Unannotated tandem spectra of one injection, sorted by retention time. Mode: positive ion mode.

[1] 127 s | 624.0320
624.0328(5),622.0275(100),
558.0112(6),540.0009(12),
477.9929(7),476.9882(4),
475.9995(4),455.9784(6),
415.9722(6),413.9719(6),
393.9754(6),391.9767(4),
371.9626(4),351.9578(4),
331.9569(5),308.9387(4),
291.9431(4),290.9243(3),
289.9388(5),288.9315(3),
248.9143(4)

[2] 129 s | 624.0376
622.0282(100),558.0110(6),
540.0049(20),495.9990(5),
477.9857(10),475.9884(10),
413.9723(9),352.9468(6),
287.9452(7),270.0021(6)

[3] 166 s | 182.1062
182.1053(32),163.1340(100),
159.9741(17),154.0728(37),
131.0392(19),109.0733(11),
107.0715(29),100.9912(11)

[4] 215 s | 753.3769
393.1654(5),390.1977(29),
389.1935(100),385.2421(7),
343.1475(15),325.1386(13),
285.1489(9),241.0813(5),
231.1000(32),205.0815(6),
199.0716(8),191.0673(17),
186.0631(5),175.0734(5),
173.0248(8),151.0411(6)

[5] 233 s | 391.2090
391.2089(15),355.1891(12),
303.1210(8),248.1277(5),
247.1322(9),246.1130(5),
245.1134(28),243.0983(6),
231.0966(5),205.0813(6),
191.0674(100),172.0872(4),
167.0353(7),165.0498(5),
149.0240(12),135.0764(4),
135.0388(7),119.0478(7)

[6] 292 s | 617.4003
540.0082(4),334.2069(4),
333.2024(26),332.1870(25),
331.1868(100),329.1771(9),
314.1787(5),313.1738(20),
310.2091(5),309.2034(22),
263.1555(4),257.1122(6),
246.1563(9),217.0802(10),
211.0626(4),205.0803(10),
203.0640(5),188.0774(11),
187.0687(7),165.0513(4),
159.0425(6),145.0247(9),
116.9929(7),103.9862(4)

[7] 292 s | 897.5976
613.3934(8),612.3848(31),
611.3830(100),575.3573(6),
481.2717(5),480.2725(10),
479.2686(21),384.1776(6),
383.1737(16),361.1909(9),
344.1827(12),343.1798(49),
331.1839(5),326.1722(20),
325.1689(72),307.1565(24),
275.1179(6),261.0989(8),
259.0845(5),248.0883(11),
247.1187(5),247.0854(76),
230.0764(12),229.0748(69),
225.0794(5),217.0733(6),
212.0678(7),211.0649(39)

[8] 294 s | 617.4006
353.9560(5),352.6557(5),
335.2105(5),333.2046(30),
332.1874(21),331.1846(100),
330.1790(4),329.1715(5),
314.1765(3),313.1780(12),
310.2108(4),309.2028(17),
246.1582(20),233.0683(3),
231.0934(3),217.0822(5),
205.0826(5),188.0999(5),
188.0768(15),187.0679(6),
159.0456(3),150.0982(6),
145.0233(16),131.0069(5),
103.9846(6)

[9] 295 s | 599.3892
333.2034(15),331.1839(11),
317.2075(4),314.1745(5),
313.1750(58),312.2162(6),
311.2104(20),310.2073(66),
309.2029(100),292.2037(8),
291.1895(23),246.1573(4),
236.1316(6),150.0928(6),
149.0934(28)

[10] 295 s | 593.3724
343.1806(2),325.1693(2),
310.2068(16),309.2043(100),
291.1926(2),247.0899(2),
207.0993(2),166.0970(3),
149.0945(21)

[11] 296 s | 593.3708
480.2673(2),343.1807(4),
325.1672(6),311.2065(3),
310.2084(14),309.2039(100),
307.1598(3),292.1981(2),
291.1930(3),233.1878(2),
208.1032(3),207.0986(20),
167.1096(2),166.0988(2),
149.0935(12)

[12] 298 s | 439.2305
439.2287(100),423.3034(6),
269.2070(15),251.2045(15),
171.1032(7),171.0740(6),
155.1073(9),154.0570(5)

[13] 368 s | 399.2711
399.2697(100),397.2756(8),
321.2356(5),296.2964(13)

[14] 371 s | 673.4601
383.2050(3),371.2018(3),
362.2321(4),361.2267(8),
360.2216(20),359.2181(100),
357.1748(4),342.2159(8),
341.2084(15),339.1955(5),
338.2362(15),337.2911(4),
337.2348(64),337.1048(5),
335.2255(4),319.2271(3),
271.1267(3),245.1118(6),
232.1028(3),231.0975(11),
215.1429(3),194.1246(4),
192.0753(5),191.0681(71),
190.0959(7),175.1126(3),
159.0736(4),149.0918(12)

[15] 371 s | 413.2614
413.2599(13),393.3326(8),
338.2393(21),337.2344(100),
335.1229(5),319.2258(7),
283.1045(8),194.1293(7),
149.0947(7)

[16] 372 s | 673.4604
360.2224(30),359.2188(100),
357.2580(3),357.2037(3),
357.1787(3),342.2102(6),
341.2074(16),339.2367(3),
338.2373(10),338.1116(3),
337.2350(59),337.1035(3),
320.2438(2),319.2221(3),
285.1412(2),263.1574(3),
246.1153(2),245.1116(3),
235.1293(2),231.0982(7),
215.1391(5),208.0700(3),
192.0708(6),191.0681(71),
190.0921(3),179.0710(3),
173.0557(5),149.0919(5)

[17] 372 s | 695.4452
384.2230(14),383.2165(20),
381.1982(25),379.1800(5),
365.2062(11),363.1879(8),
362.2375(5),361.2350(7),
361.1648(8),360.2190(19),
359.2178(100),342.2116(6),
341.2091(12),337.2316(9),
257.1041(8),253.1555(18),
231.0941(5),227.1963(5),
213.0521(12),191.0682(91),
190.0980(12),175.1082(9),
149.0915(7)

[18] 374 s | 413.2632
413.2611(4),338.2379(12),
337.2342(100),263.1637(5),
236.1342(7),235.1612(8),
235.1296(16),149.0941(5)

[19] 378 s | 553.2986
553.2974(100),551.3568(6),
275.1196(8),254.0973(6),
240.0828(16),172.0977(7)

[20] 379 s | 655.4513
343.2248(3),342.2096(4),
341.2078(10),340.2418(2),
339.2417(25),338.2389(98),
337.2355(100),320.2281(5),
319.2249(10),236.1336(3),
235.1310(4),221.1198(3),
207.0999(2),195.1346(5),
195.0993(4),179.1322(4),
178.1288(13),177.1243(28)

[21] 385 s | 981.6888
668.4506(26),667.4454(47),
631.4250(9),535.3216(7),
509.3083(7),508.2979(20),
507.2990(57),411.2009(7),
389.2239(8),384.1774(9),
383.1703(33),372.2111(16),
371.2084(76),359.2183(11),
354.2055(27),353.1994(100),
336.1902(15),335.1888(57),
259.0864(7),257.1042(7),
247.0846(70),241.0733(7),
233.0681(10),230.0775(7),
229.0739(83),217.0823(8),
212.0700(9),211.0646(46)

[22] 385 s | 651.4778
339.2391(2),338.2383(19),
337.2362(100),319.2230(2),
208.1030(8),207.0998(78)

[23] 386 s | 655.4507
361.2338(3),359.2181(2),
342.2077(2),341.2047(20),
339.2403(19),338.2388(77),
337.2349(100),320.2275(3),
319.2223(11),209.1052(4),
208.1028(38),207.0999(74)

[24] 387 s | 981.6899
668.4477(26),667.4454(35),
631.4233(9),508.3022(8),
507.2996(42),384.1780(10),
383.1729(38),372.2144(20),
371.2109(45),359.2156(13),
355.2032(8),354.1995(35),
353.1998(100),341.2134(10),
336.1917(9),335.1870(56),
275.1148(8),259.0874(10),
249.0845(6),248.0903(22),
247.0857(46),239.0596(6),
233.0673(6),230.0781(8),
229.0760(47),211.0643(34),
199.0568(8),197.0484(7)

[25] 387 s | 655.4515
653.5225(4),359.2140(3),
358.2028(3),357.2004(4),
356.2337(3),343.2224(8),
342.2087(11),341.3733(2),
341.3158(4),341.2050(31),
339.2386(36),339.1485(2),
338.2379(94),338.0996(2),
337.2342(100),320.2296(7),
319.2258(26),276.2404(2),
236.1325(2),235.1329(4),
209.1028(9),208.1027(45),
207.0990(93),177.1245(3),
165.0910(2)

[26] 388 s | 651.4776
341.2056(5),339.2389(4),
338.2388(22),338.1054(2),
337.2354(100),337.1023(4),
319.2234(6),235.1317(3),
208.1016(8),207.0992(71),
177.1240(5)

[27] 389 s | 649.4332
371.2151(3),338.2372(15),
337.2350(100),337.1039(6),
319.2252(4),235.1310(3),
208.1005(2),207.0992(49),
177.1240(3),166.0965(2)

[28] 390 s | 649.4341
649.4435(2),647.3925(3),
353.2044(3),339.2376(2),
338.2388(16),338.1068(3),
337.2343(100),337.1047(8),
335.1870(2),319.2207(5),
235.1287(5),208.0999(5),
207.0987(47),206.0906(2),
195.1335(4),177.1242(5),
165.0858(3)

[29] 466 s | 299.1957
299.1962(100),297.2413(5),
257.2389(7),239.2299(5),
238.2231(15),237.2193(14),
221.2196(5),220.2085(15),
219.2114(5),169.1268(5),
150.1397(8),139.1083(7),
111.1184(5),111.0795(7),
109.1008(10),96.0896(8)

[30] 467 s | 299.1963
299.1955(100),239.2280(4),
238.2246(13),237.2191(6),
220.2135(6),219.2101(10),
182.1594(6),164.1507(6),
154.1302(6),139.1091(7),
135.1144(6),125.1282(6)

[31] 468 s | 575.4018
575.4022(79),324.1991(9),
323.1962(28),301.1991(6),
301.1707(9),300.1998(24),
299.1954(100)

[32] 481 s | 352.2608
352.2621(100),350.2102(7),
334.2849(8),333.2772(11),
327.1602(6),221.1180(8)

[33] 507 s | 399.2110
399.2101(100),364.3595(13),
296.2948(9),109.1030(5)

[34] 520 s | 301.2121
301.2120(100),299.3094(6),
298.3146(2),277.2609(5),
276.2616(11),275.2628(4),
260.2607(3),259.2521(12),
258.2506(39),257.2459(19),
240.2404(6),239.2381(4),
216.2076(2),188.1689(2),
111.1141(2),97.1024(3)

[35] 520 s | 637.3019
637.2996(100),635.5056(9),
611.4002(7),587.2626(7),
578.2831(6),577.3971(5),
577.2723(9),576.2724(17),
575.2635(73),549.2761(5),
548.2772(10),547.2690(24),
473.2270(7),461.2307(7),
301.2099(10)

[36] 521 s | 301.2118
301.2109(100),299.3152(4),
276.2611(14),275.2547(4),
260.2606(4),259.2529(8),
258.2517(74),257.2469(19),
241.2385(6),240.2424(15),
222.2287(4),125.0944(4)

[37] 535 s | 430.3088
430.3075(100),428.4031(5),
428.3425(7)

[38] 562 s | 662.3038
662.3024(95),601.2753(29),
576.2657(21),575.2665(48),
547.2692(24),516.2410(22),
515.2355(61),505.2241(16),
488.2555(34),487.2470(50),
474.2336(32),473.3425(15),
473.2307(69),460.2239(38),
459.2133(100)

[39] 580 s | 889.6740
889.6793(100),887.5708(8),
714.5900(4),661.4556(6),
657.4689(8),645.4608(7),
589.4672(5),533.3851(4),
521.3364(6),507.3366(4),
477.3541(8),461.3604(6),
437.3629(5),421.3070(4),
393.2243(7),391.2806(5),
377.2639(7),377.1944(4),
365.1557(5),291.1971(4),
281.1369(6),267.0846(7),
265.1371(5),205.1156(5),
195.0601(6),193.0523(4),
183.0997(7),181.0487(8)

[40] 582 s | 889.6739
889.6768(100),886.7079(6),
886.5435(9),657.4896(7),
646.4631(11),603.4505(9),
591.4191(7),589.4305(6),
573.3684(6),563.3621(6),
559.4141(6),533.3818(7),
480.2949(9),477.3645(6),
465.2865(9),463.3001(6),
450.2837(6),449.2892(8),
395.2071(9),391.2776(7),
377.2664(19),291.1918(7),
279.1574(6),272.0471(12),
253.0664(13),240.0553(10),
195.0603(13),181.0454(11)

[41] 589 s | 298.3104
298.3104(100),257.2463(12)

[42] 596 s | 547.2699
547.2699(100),545.4578(5),
515.2504(6),505.2578(5),
504.2527(10),488.2505(13),
487.2479(7),477.2191(8),
476.2310(6),473.1992(15),
460.2713(6),447.1834(7),
191.1803(6)

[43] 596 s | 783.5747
414.2690(10),413.2672(39),
394.3002(27),393.2984(100),
302.1435(3),301.1400(9),
189.0188(3)

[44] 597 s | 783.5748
415.2741(3),414.2697(14),
413.2671(60),395.3041(8),
394.3006(26),393.2982(100),
302.1424(4),301.1424(4),
281.1737(3),171.0036(3)

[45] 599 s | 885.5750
885.5619(12),549.3772(6),
497.3072(9),496.5750(10),
496.3009(22),495.5696(26),
495.3012(100),494.5646(56),
477.3564(6),467.3599(15),
415.2815(6),414.2720(13),
413.2654(34),107.0855(5),
105.0664(9)

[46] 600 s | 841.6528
839.6661(5),453.3839(5),
452.3778(19),451.3742(42),
415.2685(5),414.2689(28),
413.2639(100),301.1404(15)

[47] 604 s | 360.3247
360.3251(100),358.3176(4)

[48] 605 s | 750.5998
748.5439(5),415.2795(5),
414.2691(22),413.2666(100),
365.1354(6),360.3244(11),
301.1453(7)

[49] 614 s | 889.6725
889.6751(100),885.7161(8),
729.5760(10),675.4625(6),
657.5085(7),591.2520(6),
561.3992(9),531.3602(8),
519.3490(8),494.5589(7),
481.3849(8),468.3754(7),
450.2991(9),449.2890(7),
437.3603(8),393.2582(7),
377.2655(17),353.1586(14),
309.2026(10),292.1909(9),
291.1921(8),281.1345(11),
253.0687(7),237.1079(10),
235.0930(9),195.0650(9),
183.1004(9),181.0488(16)

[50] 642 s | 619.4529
617.4589(52),617.4044(35),
540.0063(33),495.2883(100),
393.9751(68),148.0878(33)

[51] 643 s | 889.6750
889.6761(100),887.6633(5),
886.7113(8),885.7287(7),
885.5814(5),788.5680(6),
787.5688(9),769.5521(7),
673.4608(6),662.4746(5),
661.4638(15),645.4720(5),
644.4640(6),575.4331(6),
560.3671(7),533.3814(8),
501.3571(20),491.3377(6),
479.3682(7),477.3375(7),
461.3569(5),389.2262(6),
378.2698(5),377.2681(5),
364.1525(5),333.2417(6),
291.1908(7),207.0987(9)

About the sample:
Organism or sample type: Cyanobacteria
MS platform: maXis
Title: Cyanobacteria Plate 32 33 34
Tags: cyanobacterial extracts
